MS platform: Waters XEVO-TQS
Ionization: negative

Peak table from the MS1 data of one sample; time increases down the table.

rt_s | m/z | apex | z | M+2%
13 | 425.208 | 2.2e6 | - | -
16 | 311.390 | 2.0e6 | - | -
21 | 200.637 | 3.9e6 | - | -
21 | 156.655 | 2.8e6 | - | -
21 | 396.850 | 2.7e6 | - | -
21 | 196.860 | 2.4e6 | - | -
21 | 283.862 | 2.3e6 | - | -
21 | 304.796 | 2.3e6 | - | -
24 | 170.612 | 3.7e6 | - | -
24 | 116.576 | 3.5e6 | - | -
24 | 197.116 | 2.7e6 | - | -
24 | 158.896 | 2.2e6 | - | -
26 | 171.892 | 4.4e6 | - | -
26 | 171.956 | 4.0e6 | - | -
26 | 62.283 | 3.5e6 | - | -
26 | 498.823 | 2.9e6 | - | -
26 | 236.617 | 1.8e6 | - | -
29 | 172.212 | 4.2e6 | - | -
29 | 171.764 | 4.1e6 | - | -
29 | 158.832 | 2.4e6 | - | -
54 | 150.637 | 6.3e6 | - | -
57 | 116.833 | 6.2e6 | - | -
57 | 116.769 | 5.9e6 | - | -
57 | 324.897 | 5.9e6 | - | -
57 | 311.070 | 5.2e6 | - | -
57 | 116.897 | 5.1e6 | - | -
57 | 339.045 | 5.1e6 | - | -
57 | 311.262 | 5.0e6 | - | -
57 | 150.509 | 4.7e6 | - | -
57 | 180.151 | 3.6e6 | - | -
59 | 216.386 | 5.8e6 | - | -
59 | 117.089 | 5.6e6 | - | -
64 | 170.996 | 3.1e6 | - | -
67 | 173.044 | 5.3e6 | - | -
67 | 140.457 | 3.5e6 | - | -
70 | 140.585 | 6.4e6 | - | -
70 | 479.171 | 5.0e6 | - | -
70 | 451.070 | 5.0e6 | - | -
70 | 478.787 | 3.9e6 | - | -
70 | 158.832 | 3.9e6 | - | -
70 | 478.979 | 3.6e6 | - | -
70 | 172.532 | 3.5e6 | - | -
70 | 232.711 | 3.3e6 | - | -
70 | 115.104 | 2.8e6 | - | -
70 | 171.828 | 2.5e6 | - | -
72 | 477.827 | 6.3e6 | - | -
72 | 477.699 | 6.0e6 | - | -
72 | 477.763 | 4.8e6 | - | -
72 | 479.107 | 3.9e6 | - | -
72 | 114.976 | 3.5e6 | - | -
72 | 498.695 | 3.3e6 | - | -
72 | 498.567 | 3.2e6 | - | -
72 | 232.775 | 3.2e6 | - | -
72 | 479.427 | 3.2e6 | - | -
72 | 480.963 | 2.9e6 | - | -
72 | 498.503 | 2.8e6 | - | -
72 | 200.829 | 2.5e6 | - | -
75 | 451.006 | 4.3e6 | - | -
75 | 478.851 | 4.2e6 | - | -
75 | 298.970 | 3.9e6 | - | -
75 | 141.353 | 3.6e6 | - | -
75 | 807.664 | 3.4e6 | - | -
75 | 171.700 | 3.2e6 | - | -
75 | 165.170 | 3.2e6 | - | -
75 | 479.555 | 3.0e6 | - | -
75 | 154.990 | 3.0e6 | - | -
75 | 175.029 | 2.4e6 | - | -
75 | 116.512 | 2.2e6 | - | -
78 | 178.422 | 3.9e6 | - | -
78 | 288.151 | 3.2e6 | - | -
78 | 479.235 | 3.0e6 | - | -
78 | 232.647 | 2.9e6 | - | -
78 | 299.034 | 2.9e6 | - | -
78 | 477.635 | 2.8e6 | - | -
78 | 264.849 | 2.7e6 | - | -
78 | 174.773 | 2.3e6 | - | -
80 | 172.852 | 5.5e6 | - | -
80 | 173.108 | 3.4e6 | - | -
80 | 498.759 | 3.2e6 | - | -
80 | 498.631 | 3.2e6 | - | -
80 | 171.060 | 3.1e6 | - | -
80 | 498.823 | 3.0e6 | - | -
80 | 498.887 | 2.8e6 | - | -
80 | 158.896 | 2.3e6 | - | -
80 | 95.064 | 2.2e6 | - | -
80 | 159.024 | 2.0e6 | - | -
83 | 158.768 | 4.5e6 | - | -
83 | 179.511 | 4.2e6 | - | -
83 | 553.680 | 4.0e6 | - | -
83 | 157.039 | 3.6e6 | - | -
85 | 180.087 | 3.9e6 | - | -
85 | 232.839 | 3.6e6 | - | -
85 | 264.913 | 3.0e6 | - | -
85 | 201.022 | 2.8e6 | - | -
85 | 420.919 | 2.7e6 | - | -
85 | 265.105 | 2.7e6 | - | -
85 | 117.153 | 2.6e6 | - | -
85 | 172.020 | 2.5e6 | - | -
85 | 157.167 | 2.5e6 | - | -
85 | 540.942 | 2.4e6 | - | -
85 | 632.604 | 2.4e6 | - | -
88 | 554.000 | 6.5e6 | - | -
88 | 554.704 | 6.3e6 | - | -
88 | 227.974 | 5.6e6 | - | -
88 | 478.659 | 5.5e6 | - | -
88 | 228.102 | 5.4e6 | - | -
88 | 228.230 | 5.2e6 | - | -
88 | 554.512 | 5.1e6 | - | -
88 | 140.521 | 5.0e6 | - | -
88 | 228.166 | 4.6e6 | - | -
88 | 228.294 | 4.5e6 | - | -
88 | 154.862 | 3.7e6 | - | -
88 | 227.846 | 3.6e6 | - | -
88 | 227.718 | 3.3e6 | - | -
88 | 421.111 | 3.2e6 | - | -
88 | 116.704 | 2.9e6 | - | -
88 | 264.721 | 2.9e6 | - | -
88 | 283.990 | 2.8e6 | - | -
88 | 265.169 | 2.8e6 | - | -
88 | 553.616 | 2.7e6 | - | -
88 | 324.961 | 2.5e6 | - | -
91 | 553.936 | 6.5e6 | - | -
91 | 555.024 | 6.2e6 | - | -
91 | 554.960 | 6.0e6 | - | -
91 | 554.192 | 5.7e6 | - | -
91 | 806.896 | 5.5e6 | - | -
91 | 554.128 | 4.8e6 | - | -
91 | 478.723 | 4.8e6 | - | -
91 | 553.808 | 4.7e6 | - | -
91 | 553.872 | 4.7e6 | - | -
91 | 227.782 | 4.2e6 | - | -
91 | 228.358 | 4.2e6 | - | -
91 | 180.023 | 4.0e6 | - | -
91 | 179.831 | 4.0e6 | - | -
91 | 421.240 | 3.8e6 | - | -
91 | 420.727 | 3.7e6 | - | -
91 | 555.536 | 3.1e6 | - | -
91 | 171.764 | 2.7e6 | - | -
91 | 324.833 | 2.6e6 | - | -
91 | 499.079 | 2.5e6 | - | -
91 | 264.977 | 2.5e6 | - | -
91 | 310.941 | 2.3e6 | - | -
93 | 554.768 | 6.5e6 | - | -
93 | 805.680 | 6.2e6 | - | -
93 | 555.088 | 6.0e6 | - | -
93 | 555.152 | 5.9e6 | - | -
93 | 807.216 | 5.8e6 | - | -
93 | 807.152 | 5.7e6 | - | -
93 | 151.277 | 5.7e6 | - | -
93 | 807.408 | 5.6e6 | - | -
93 | 806.960 | 5.6e6 | - | -
93 | 554.832 | 5.2e6 | - | -
93 | 554.896 | 4.9e6 | - | -
93 | 555.216 | 4.7e6 | - | -
93 | 151.341 | 4.5e6 | - | -
93 | 539.534 | 3.7e6 | - | -
93 | 478.915 | 3.7e6 | - | -
93 | 172.788 | 3.6e6 | - | -
93 | 287.895 | 3.5e6 | - | -
93 | 541.262 | 3.5e6 | - | -
93 | 200.894 | 3.1e6 | - | -
93 | 299.098 | 3.1e6 | - | -
93 | 539.214 | 3.1e6 | - | -
93 | 265.233 | 3.0e6 | - | -
93 | 538.446 | 2.8e6 | - | -
93 | 284.054 | 2.7e6 | - | -
93 | 325.089 | 2.6e6 | - | -
93 | 541.070 | 2.3e6 | - | -
96 | 555.344 | 5.5e6 | - | -
96 | 555.280 | 4.6e6 | - | -
96 | 555.408 | 4.2e6 | - | -
96 | 538.830 | 4.2e6 | - | -
96 | 555.472 | 4.0e6 | - | -
96 | 539.342 | 3.8e6 | - | -
96 | 555.600 | 3.5e6 | - | -
96 | 539.726 | 3.3e6 | - | -
96 | 539.470 | 3.2e6 | - | -
96 | 498.439 | 3.2e6 | - | -
96 | 538.702 | 3.1e6 | - | -
96 | 555.664 | 2.8e6 | - | -
96 | 553.744 | 2.8e6 | - | -
96 | 538.638 | 2.5e6 | - | -
96 | 425.016 | 2.5e6 | - | -
96 | 240.842 | 2.2e6 | - | -
96 | 159.088 | 2.2e6 | - | -
99 | 451.454 | 5.9e6 | - | -
99 | 451.390 | 5.1e6 | - | -
99 | 450.814 | 5.1e6 | - | -
99 | 451.198 | 5.0e6 | - | -
99 | 540.046 | 5.0e6 | - | -
99 | 451.262 | 4.4e6 | - | -
99 | 179.767 | 3.5e6 | - | -
99 | 180.215 | 3.3e6 | - | -
99 | 254.542 | 3.3e6 | - | -
99 | 135.975 | 2.7e6 | - | -
99 | 114.720 | 2.6e6 | - | -
99 | 146.731 | 2.6e6 | - | -
101 | 450.942 | 5.0e6 | - | -
101 | 539.790 | 4.2e6 | - | -
101 | 421.304 | 2.4e6 | - | -
101 | 540.174 | 1.9e6 | - | -
104 | 645.662 | 6.6e6 | - | -
104 | 645.726 | 6.2e6 | - | -
104 | 645.790 | 6.2e6 | - | -
104 | 644.637 | 5.2e6 | - | -
104 | 644.701 | 5.2e6 | - | -
104 | 646.110 | 5.1e6 | - | -
104 | 645.982 | 4.3e6 | - | -
104 | 646.174 | 4.2e6 | - | -
104 | 646.366 | 4.2e6 | - | -
104 | 479.043 | 3.5e6 | - | -
104 | 287.767 | 3.0e6 | - | -
104 | 420.791 | 2.5e6 | - | -
104 | 646.622 | 2.4e6 | - | -
107 | 645.854 | 5.7e6 | - | -
107 | 646.046 | 4.8e6 | - | -
107 | 646.494 | 4.7e6 | - | -
107 | 646.302 | 4.3e6 | - | -
107 | 646.430 | 4.0e6 | - | -
107 | 646.238 | 4.0e6 | - | -
107 | 645.918 | 3.2e6 | - | -
107 | 421.176 | 3.1e6 | - | -
107 | 646.558 | 2.5e6 | - | -
107 | 618.906 | 2.2e6 | - | -
107 | 498.375 | 2.0e6 | - | -
109 | 451.326 | 4.1e6 | - | -
109 | 179.895 | 3.5e6 | - | -
109 | 420.983 | 3.0e6 | - | -
109 | 282.582 | 2.4e6 | - | -
112 | 498.759 | 3.7e6 | - | -
112 | 619.226 | 3.4e6 | - | -
112 | 201.278 | 2.0e6 | - | -
114 | 200.125 | 6.6e6 | - | -
114 | 153.582 | 5.1e6 | - | -
114 | 153.966 | 5.0e6 | - | -
114 | 170.804 | 4.6e6 | - | -
114 | 168.691 | 4.6e6 | - | -
114 | 170.740 | 4.3e6 | - | -
114 | 201.918 | 4.0e6 | - | -
114 | 169.011 | 3.6e6 | - | -
114 | 155.823 | 3.4e6 | - | -
114 | 168.883 | 3.3e6 | - | -
114 | 201.790 | 3.0e6 | - | -
114 | 168.947 | 3.0e6 | - | -
114 | 199.165 | 3.0e6 | - | -
114 | 168.563 | 3.0e6 | - | -
117 | 198.205 | 5.9e6 | - | -
117 | 174.773 | 5.7e6 | - | -
117 | 197.180 | 5.6e6 | - | -
117 | 175.029 | 5.5e6 | - | -
117 | 199.229 | 5.4e6 | - | -
117 | 172.980 | 5.3e6 | - | -
117 | 195.196 | 5.3e6 | - | -
117 | 136.488 | 5.0e6 | - | -
117 | 172.724 | 5.0e6 | - | -
117 | 154.030 | 4.9e6 | - | -
117 | 172.660 | 4.6e6 | - | -
117 | 155.758 | 4.3e6 | - | -
117 | 201.662 | 4.2e6 | - | -
117 | 172.916 | 4.2e6 | - | -
117 | 153.646 | 4.2e6 | - | -
117 | 172.596 | 4.2e6 | - | -
117 | 174.709 | 4.1e6 | - | -
117 | 134.311 | 4.0e6 | - | -
117 | 172.468 | 3.9e6 | - | -
117 | 172.340 | 3.6e6 | - | -
117 | 153.838 | 3.6e6 | - | -
117 | 155.566 | 3.5e6 | - | -
117 | 170.612 | 3.5e6 | - | -
117 | 171.060 | 3.4e6 | - | -
117 | 170.484 | 3.4e6 | - | -
117 | 196.220 | 3.3e6 | - | -
117 | 201.854 | 3.2e6 | - | -
117 | 168.819 | 3.0e6 | - | -
117 | 201.982 | 3.0e6 | - | -
117 | 170.419 | 2.8e6 | - | -
117 | 498.951 | 2.7e6 | - | -
117 | 168.627 | 2.5e6 | - | -
117 | 201.470 | 2.5e6 | - | -
117 | 479.491 | 2.3e6 | - | -
117 | 201.534 | 2.3e6 | - | -
117 | 174.389 | 2.3e6 | - | -
117 | 92.952 | 2.1e6 | - | -
117 | 171.124 | 1.7e6 | - | -
120 | 199.293 | 6.6e6 | - | -
120 | 165.106 | 6.1e6 | - | -
120 | 137.064 | 6.0e6 | - | -
120 | 450.750 | 5.5e6 | - | -
120 | 136.872 | 5.0e6 | - | -
120 | 137.000 | 4.8e6 | - | -
120 | 136.744 | 4.6e6 | - | -
120 | 136.616 | 4.2e6 | - | -
120 | 153.902 | 4.1e6 | - | -
120 | 201.726 | 3.9e6 | - | -
120 | 163.185 | 3.9e6 | - | -
120 | 454.014 | 3.5e6 | - | -
120 | 165.170 | 3.4e6 | - | -
120 | 136.168 | 2.7e6 | - | -
120 | 92.823 | 2.5e6 | - | -
120 | 153.454 | 2.2e6 | - | -
120 | 283.670 | 2.1e6 | - | -
120 | 165.234 | 2.0e6 | - | -
120 | 136.296 | 2.0e6 | - | -
120 | 201.406 | 1.9e6 | - | -
122 | 134.375 | 5.5e6 | - | -
122 | 136.936 | 5.1e6 | - | -
122 | 137.128 | 4.4e6 | - | -
122 | 137.192 | 4.0e6 | - | -
122 | 170.868 | 3.8e6 | - | -
122 | 136.424 | 3.4e6 | - | -
122 | 155.951 | 3.3e6 | - | -
122 | 143.914 | 3.0e6 | - | -
122 | 144.042 | 2.9e6 | - | -
122 | 135.911 | 2.5e6 | - | -
122 | 143.850 | 2.3e6 | - | -
122 | 159.024 | 1.9e6 | - | -
125 | 136.808 | 6.4e6 | - | -
125 | 160.368 | 6.2e6 | - | -
125 | 135.207 | 5.3e6 | - | -
125 | 136.552 | 4.7e6 | - | -
125 | 136.680 | 4.2e6 | - | -
125 | 135.847 | 3.7e6 | - | -
125 | 155.694 | 3.4e6 | - | -
125 | 161.264 | 3.3e6 | - | -
125 | 162.225 | 2.9e6 | - | -
125 | 137.256 | 2.7e6 | - | -
125 | 136.040 | 2.4e6 | - | -
128 | 179.639 | 2.7e6 | - | -
128 | 201.086 | 1.9e6 | - | -
130 | 257.679 | 6.4e6 | - | -
130 | 257.487 | 5.8e6 | - | -
130 | 172.404 | 3.1e6 | - | -
130 | 259.791 | 3.1e6 | - | -
130 | 168.755 | 3.0e6 | - | -
130 | 259.471 | 2.7e6 | - | -
130 | 163.249 | 2.4e6 | - | -
130 | 404.148 | 2.4e6 | - | -
130 | 259.727 | 2.3e6 | - | -
130 | 219.972 | 2.0e6 | - | -
133 | 257.359 | 6.6e6 | - | -
133 | 257.807 | 6.5e6 | - | -
133 | 258.063 | 6.1e6 | - | -
133 | 258.127 | 4.1e6 | - | -
133 | 170.996 | 4.0e6 | - | -
133 | 259.919 | 2.8e6 | - | -
133 | 253.197 | 2.2e6 | - | -
133 | 259.407 | 2.0e6 | - | -
136 | 164.593 | 6.3e6 | - | -
136 | 164.529 | 5.7e6 | - | -
136 | 164.465 | 5.1e6 | - | -
136 | 161.200 | 5.1e6 | - | -
136 | 164.401 | 4.8e6 | - | -
136 | 164.337 | 4.0e6 | - | -
136 | 843.827 | 1.9e6 | - | -
136 | 430.265 | 1.7e6 | - | -
138 | 162.289 | 5.0e6 | - | -
138 | 170.548 | 3.6e6 | - | -
138 | 843.763 | 3.6e6 | - | -
138 | 259.663 | 3.2e6 | - | -
138 | 259.855 | 2.4e6 | - | -
138 | 842.035 | 2.1e6 | - | -
138 | 402.291 | 2.0e6 | - | -
138 | 842.611 | 2.0e6 | - | -
138 | 842.291 | 1.9e6 | - | -
138 | 401.971 | 1.9e6 | - | -
138 | 841.907 | 1.9e6 | - | -
138 | 431.930 | 1.4e6 | - | -
141 | 257.231 | 3.1e6 | - | -
141 | 253.133 | 2.7e6 | - | -
141 | 258.895 | 2.7e6 | - | -
141 | 258.767 | 2.5e6 | - | -
141 | 258.191 | 2.5e6 | - | -
141 | 403.828 | 2.3e6 | - | -
141 | 401.779 | 2.2e6 | - | -
141 | 401.907 | 1.9e6 | - | -
141 | 312.926 | 1.3e6 | - | -
143 | 258.511 | 3.7e6 | - | -
143 | 258.703 | 3.6e6 | - | -
143 | 258.831 | 2.6e6 | - | -
143 | 842.227 | 2.5e6 | - | -
143 | 430.009 | 2.3e6 | - | -
143 | 402.035 | 2.1e6 | - | -
143 | 498.759 | 2.0e6 | - | -
143 | 252.813 | 1.9e6 | - | -
143 | 431.866 | 1.9e6 | - | -
143 | 430.073 | 1.4e6 | - | -
143 | 403.764 | 1.2e6 | - | -
146 | 199.101 | 4.1e6 | - | -
146 | 199.037 | 3.7e6 | - | -
146 | 198.845 | 3.6e6 | - | -
146 | 198.909 | 3.0e6 | - | -
146 | 402.163 | 2.6e6 | - | -
146 | 430.137 | 2.4e6 | - | -
146 | 432.250 | 2.2e6 | - | -
146 | 404.020 | 2.0e6 | - | -
146 | 402.355 | 1.7e6 | - | -
146 | 402.227 | 1.7e6 | - | -
146 | 429.945 | 1.5e6 | - | -
146 | 429.817 | 1.5e6 | - | -
149 | 431.802 | 1.7e6 | - | -
